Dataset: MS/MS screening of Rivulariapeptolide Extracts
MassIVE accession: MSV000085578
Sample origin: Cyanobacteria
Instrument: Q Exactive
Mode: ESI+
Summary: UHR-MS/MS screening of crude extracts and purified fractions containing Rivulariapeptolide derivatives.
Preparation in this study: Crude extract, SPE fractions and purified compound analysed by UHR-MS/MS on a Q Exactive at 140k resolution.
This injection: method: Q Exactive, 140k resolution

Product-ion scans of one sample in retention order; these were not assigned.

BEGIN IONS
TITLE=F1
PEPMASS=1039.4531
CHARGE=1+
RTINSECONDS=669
326.1708 100
466.1158 97
308.1602 92
439.2550 42
229.9997 28
500.1001 24
209.1284 21
243.1127 18
268.1290 14
465.1212 9
END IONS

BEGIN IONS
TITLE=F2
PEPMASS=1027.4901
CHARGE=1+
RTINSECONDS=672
326.1707 100
454.1525 98
308.1602 90
439.2549 45
243.1126 28
184.0523 16
215.1178 8
167.0814 7
749.3418 6
567.2364 6
END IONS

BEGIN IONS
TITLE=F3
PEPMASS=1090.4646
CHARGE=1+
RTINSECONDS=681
326.1708 100
308.1602 71
500.1000 67
439.2549 58
243.1126 17
229.9996 9
327.1740 7
499.1055 6
215.1178 6
914.3474 6
END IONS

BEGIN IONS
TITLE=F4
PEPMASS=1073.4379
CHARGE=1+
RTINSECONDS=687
308.1601 100
326.1707 99
500.0999 80
439.2548 39
243.1126 26
229.9996 17
215.1178 8
167.0814 7
499.1053 7
309.1635 6
END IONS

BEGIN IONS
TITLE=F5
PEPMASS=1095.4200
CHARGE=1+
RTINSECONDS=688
1095.4187 100
251.1388 15
352.1865 12
140.1069 12
339.1910 12
417.2131 11
334.1760 10
243.1127 10
498.1019 9
168.1019 8
END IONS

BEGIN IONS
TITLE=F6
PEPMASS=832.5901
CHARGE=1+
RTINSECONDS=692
100.1125 100
467.3590 68
580.4429 62
354.2748 43
241.1908 32
196.1331 10
END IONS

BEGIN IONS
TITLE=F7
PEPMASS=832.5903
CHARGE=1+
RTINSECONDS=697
100.1125 100
467.3591 70
580.4431 64
354.2749 45
241.1909 32
196.1331 10
END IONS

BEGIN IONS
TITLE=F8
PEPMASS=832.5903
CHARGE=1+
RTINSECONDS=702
100.1125 100
467.3593 69
580.4434 64
354.2751 43
241.1910 30
196.1333 10
END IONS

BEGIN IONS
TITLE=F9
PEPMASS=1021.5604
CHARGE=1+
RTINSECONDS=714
420.1917 100
336.1917 66
354.2022 65
467.2865 34
243.1127 27
150.0914 20
533.2760 7
834.4395 7
295.1651 7
215.1179 6
END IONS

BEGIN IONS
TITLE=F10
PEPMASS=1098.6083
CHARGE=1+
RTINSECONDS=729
386.2073 100
209.1284 32
150.0914 31
412.2440 20
215.1389 16
469.2445 13
181.1335 12
409.2080 8
391.1974 8
197.1284 6
END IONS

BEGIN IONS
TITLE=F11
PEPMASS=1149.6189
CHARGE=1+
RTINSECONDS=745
420.1917 100
243.1127 34
150.0914 29
412.2441 28
215.1390 18
503.2289 17
409.2081 10
578.3186 10
215.1179 10
391.1975 8
END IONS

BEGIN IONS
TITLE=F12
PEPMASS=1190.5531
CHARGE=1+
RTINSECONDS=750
436.2440 100
168.1018 87
454.1525 54
223.1439 48
140.1069 41
334.1758 38
251.1387 36
408.2490 29
243.1126 27
184.0523 20
END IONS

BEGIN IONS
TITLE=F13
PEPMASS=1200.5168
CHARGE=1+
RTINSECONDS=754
436.2442 100
168.1019 90
464.1180 69
223.1440 43
334.1760 38
251.1389 37
140.1070 37
408.2492 29
209.1284 19
228.0018 19
END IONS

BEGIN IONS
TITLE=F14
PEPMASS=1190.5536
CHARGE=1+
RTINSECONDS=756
436.2441 100
168.1019 93
454.1526 58
223.1440 48
140.1070 45
251.1389 39
334.1759 35
408.2491 32
243.1127 26
184.0524 20
END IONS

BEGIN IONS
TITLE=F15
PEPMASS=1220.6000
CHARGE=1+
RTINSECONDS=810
334.1758 100
168.1018 93
436.2440 77
223.1439 54
140.1069 43
251.1388 31
408.2490 28
454.1525 21
241.1544 17
519.2811 16
END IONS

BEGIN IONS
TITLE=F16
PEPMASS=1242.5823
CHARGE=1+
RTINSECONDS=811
457.3997 100
458.4031 72
459.4063 21
1242.5823 15
1057.4762 11
168.1019 10
223.1440 9
436.2443 7
308.1602 6
334.1759 6
END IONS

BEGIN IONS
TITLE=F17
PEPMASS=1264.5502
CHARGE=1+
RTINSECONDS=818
334.1760 100
168.1019 93
436.2441 69
223.1440 53
140.1070 43
251.1389 32
408.2492 29
498.1022 18
457.3999 17
519.2814 16
END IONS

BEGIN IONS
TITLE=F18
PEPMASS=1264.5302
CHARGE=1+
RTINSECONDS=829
168.1019 100
334.1759 99
436.2442 66
140.1070 37
223.1440 35
251.1389 29
408.2491 22
457.3999 20
1264.5305 18
519.2814 16
END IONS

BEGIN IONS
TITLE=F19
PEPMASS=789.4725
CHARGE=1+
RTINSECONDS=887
264.1955 100
308.1964 25
100.1124 24
236.2006 13
526.2842 8
571.3848 3
END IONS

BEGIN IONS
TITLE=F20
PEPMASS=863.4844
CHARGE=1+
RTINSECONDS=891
863.4846 100
421.2809 79
515.3190 36
415.2162 34
835.4897 32
443.2111 28
750.4005 21
393.2859 19
308.1967 13
540.2640 10
END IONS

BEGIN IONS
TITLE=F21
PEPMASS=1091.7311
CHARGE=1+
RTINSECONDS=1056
557.3600 100
535.2701 37
507.3444 14
231.1379 5
91.9505 3
END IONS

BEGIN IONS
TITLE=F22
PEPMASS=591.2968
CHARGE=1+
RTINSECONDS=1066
591.2959 100
563.3011 69
503.2435 43
549.2491 30
521.2542 8
END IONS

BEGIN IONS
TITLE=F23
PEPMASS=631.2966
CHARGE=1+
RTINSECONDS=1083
631.2964 100
295.1302 15
375.0563 7
551.3705 4
327.1927 3
329.2083 2
375.2502 1
213.1271 1
327.2291 1
END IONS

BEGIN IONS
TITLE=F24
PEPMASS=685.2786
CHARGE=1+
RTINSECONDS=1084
667.2678 100
685.2783 65
607.2467 21
635.2415 6
649.3018 4
625.2211 4
381.2398 4
END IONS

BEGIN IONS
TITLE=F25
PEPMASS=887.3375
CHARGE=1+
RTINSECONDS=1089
535.2701 100
887.3372 47
534.2625 45
509.3600 9
591.2599 6
536.2737 6
869.5217 6
807.4113 5
535.3760 5
401.2661 4
END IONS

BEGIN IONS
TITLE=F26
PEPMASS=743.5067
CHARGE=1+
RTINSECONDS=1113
743.5063 100
262.2527 37
545.5120 35
263.2561 28
563.5226 19
725.5748 8
547.5276 7
544.5086 5
533.5117 4
245.2263 4
END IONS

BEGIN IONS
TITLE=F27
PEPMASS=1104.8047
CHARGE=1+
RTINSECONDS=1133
400.3207 100
513.4048 76
626.4888 28
739.5726 17
196.1331 17
86.0969 15
852.6567 7
372.3258 4
END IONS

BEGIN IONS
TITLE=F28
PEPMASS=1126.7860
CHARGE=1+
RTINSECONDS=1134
1126.7856 100
535.2700 17
536.2735 12
91.9504 10
788.2382 9
559.4684 8
467.7568 8
814.9387 6
347.2661 6
617.2969 6
END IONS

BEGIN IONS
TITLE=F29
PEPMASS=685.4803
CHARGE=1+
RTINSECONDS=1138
685.4798 100
381.2397 18
605.4233 2
383.2554 1
339.1926 1
643.4333 1
547.3757 1
272.1380 1
END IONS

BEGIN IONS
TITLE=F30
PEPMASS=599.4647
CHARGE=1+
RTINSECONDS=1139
599.4638 100
109.0650 1
163.1115 1
END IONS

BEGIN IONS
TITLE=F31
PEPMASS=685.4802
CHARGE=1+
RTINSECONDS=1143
685.4799 100
381.2397 17
605.4233 4
371.1625 3
383.2553 2
357.1467 1
547.3758 1
272.1379 1
339.1929 1
643.4326 1
END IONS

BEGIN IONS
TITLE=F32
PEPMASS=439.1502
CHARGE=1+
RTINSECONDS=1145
371.1622 100
357.1466 35
398.2024 7
END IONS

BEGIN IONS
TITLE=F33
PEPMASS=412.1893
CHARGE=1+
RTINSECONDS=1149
371.1622 100
126.0219 25
287.2365 23
269.2259 9
158.0281 5
203.1792 5
156.0323 4
245.2260 3
189.1635 3
END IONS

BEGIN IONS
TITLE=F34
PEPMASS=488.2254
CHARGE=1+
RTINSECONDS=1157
419.1765 100
401.1660 97
442.1924 31
424.1817 27
383.1554 15
437.1871 6
365.1437 6
406.1714 5
END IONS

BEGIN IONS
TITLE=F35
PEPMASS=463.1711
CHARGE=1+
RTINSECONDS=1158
440.1544 100
417.1384 46
435.1490 30
458.1649 17
463.1702 17
422.2654 13
422.1436 12
429.1481 8
399.1278 6
428.1480 4
END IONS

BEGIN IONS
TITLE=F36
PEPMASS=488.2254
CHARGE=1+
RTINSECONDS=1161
401.1661 100
419.1767 91
442.1926 28
424.1819 27
383.1555 16
365.1440 6
406.1716 5
437.1872 5
END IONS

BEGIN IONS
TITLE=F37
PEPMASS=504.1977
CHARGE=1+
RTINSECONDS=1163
440.1543 100
422.1430 21
417.1383 18
463.1699 16
458.1644 10
435.1490 8
399.1277 4
END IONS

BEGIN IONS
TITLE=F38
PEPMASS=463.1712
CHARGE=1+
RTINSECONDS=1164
440.1544 100
417.1384 58
435.1491 31
458.1648 18
422.1436 12
429.1479 10
463.1703 7
399.1279 7
428.1483 5
397.1124 4
END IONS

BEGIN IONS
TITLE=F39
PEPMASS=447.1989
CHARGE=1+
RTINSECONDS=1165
401.1661 100
392.1607 60
419.1767 35
383.1556 25
392.6624 19
403.6683 19
365.1441 16
401.6679 14
412.6735 12
424.1819 7
END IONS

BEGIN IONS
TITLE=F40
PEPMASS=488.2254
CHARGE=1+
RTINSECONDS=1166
401.1659 100
419.1764 96
442.1924 29
424.1817 28
383.1554 15
158.9610 6
406.1714 6
437.1870 6
365.1438 6
END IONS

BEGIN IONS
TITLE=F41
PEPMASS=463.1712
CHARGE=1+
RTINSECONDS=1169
440.1542 100
417.1383 49
435.1489 30
458.1648 18
422.1435 11
463.1701 11
399.1281 7
429.1480 5
397.1122 3
428.1479 3
END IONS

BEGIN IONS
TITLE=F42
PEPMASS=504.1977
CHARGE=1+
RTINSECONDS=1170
440.1545 100
422.1433 21
417.1383 19
463.1700 13
458.1646 12
435.1490 8
399.1278 4
END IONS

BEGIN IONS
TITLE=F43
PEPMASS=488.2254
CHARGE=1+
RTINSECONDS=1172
419.1768 100
401.1662 98
442.1928 31
424.1821 26
383.1558 14
158.9615 9
437.1874 7
365.1439 5
406.1718 5
END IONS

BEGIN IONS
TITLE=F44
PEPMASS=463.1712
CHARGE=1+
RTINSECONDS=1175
440.1543 100
417.1385 40
435.1490 34
458.1649 20
422.1433 11
463.1702 9
399.1278 5
END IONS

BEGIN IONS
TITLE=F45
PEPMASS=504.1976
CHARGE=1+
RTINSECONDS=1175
440.1542 100
422.1434 20
417.1382 18
458.1646 14
463.1700 12
435.1489 9
399.1278 4
END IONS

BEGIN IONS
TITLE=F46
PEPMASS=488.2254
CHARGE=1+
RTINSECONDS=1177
419.1766 100
401.1662 84
442.1927 28
424.1820 24
383.1555 12
158.9611 12
437.1873 7
365.1443 4
406.1720 4
END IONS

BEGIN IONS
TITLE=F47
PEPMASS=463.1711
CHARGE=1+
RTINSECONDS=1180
440.1538 100
417.1380 34
435.1485 29
458.1641 14
422.1436 11
399.1270 6
439.8425 4
397.1119 4
463.1698 4
END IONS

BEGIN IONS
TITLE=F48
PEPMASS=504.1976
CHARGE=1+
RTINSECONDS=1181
440.1537 100
422.1431 18
458.1642 16
417.1378 15
463.1696 9
435.1483 9
399.1271 4
END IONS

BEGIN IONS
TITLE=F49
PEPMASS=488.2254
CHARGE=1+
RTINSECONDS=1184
419.1764 100
401.1660 78
442.1924 27
424.1815 18
158.9610 15
383.1555 11
437.1871 6
406.1714 5
365.1434 4
END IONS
